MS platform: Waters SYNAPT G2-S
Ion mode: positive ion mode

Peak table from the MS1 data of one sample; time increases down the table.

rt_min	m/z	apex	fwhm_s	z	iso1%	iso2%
13.79	628.183	4.6e2	25	-	-	-
13.79	491.379	4.0e2	52	-	-	-
13.83	625.372	4.4e3	16	1	29	14
13.83	647.355	2.8e3	13	1	40	-
13.83	583.331	1.3e3	102	-	-	-
13.83	361.278	1.0e3	42	-	-	-
13.83	527.392	7.4e2	25	-	-	-
13.83	270.234	7.3e2	16	-	-	-
13.83	312.366	7.0e2	16	-	-	-
13.83	908.545	6.7e2	25	-	-	-
13.83	683.424	5.4e2	16	-	-	-
13.83	579.543	5.3e2	36	-	-	-
13.83	885.722	5.2e2	52	-	-	-
13.83	628.733	4.6e2	44	-	-	-
13.83	256.267	4.6e2	21	-	-	-
13.83	831.606	4.4e2	32	-	-	-
13.83	343.234	4.0e2	34	-	-	-
13.83	395.320	3.9e2	63	-	-	-
13.86	615.506	1.1e3	71	-	-	-
13.86	815.562	9.2e2	94	-	-	-
13.86	612.551	7.5e2	98	-	-	-
13.86	934.648	6.7e2	21	-	-	-
13.86	628.478	5.3e2	19	3	58	-
13.90	269.230	1.8e3	90	-	-	-
13.90	646.558	8.6e2	34	-	-	-
13.90	792.682	7.9e2	86	-	-	-
13.90	883.554	7.6e2	31	-	-	-
13.90	772.525	4.8e2	52	-	-	-
13.90	361.372	4.8e2	27	-	-	-
13.90	590.494	4.8e2	75	-	-	-
13.90	613.493	4.7e2	20	-	-	-
13.90	786.541	4.6e2	23	-	-	-
13.90	689.167	3.9e2	38	-	-	-
13.93	908.555	6.9e2	16	-	-	-
13.93	179.073	6.2e2	35	-	-	-
13.93	149.026	5.7e2	23	-	-	-
13.93	628.691	5.4e2	34	-	-	-
13.93	628.610	5.0e2	57	-	-	-
13.96	341.310	1.0e4	100	-	-	-
13.96	627.502	1.5e3	69	-	-	-
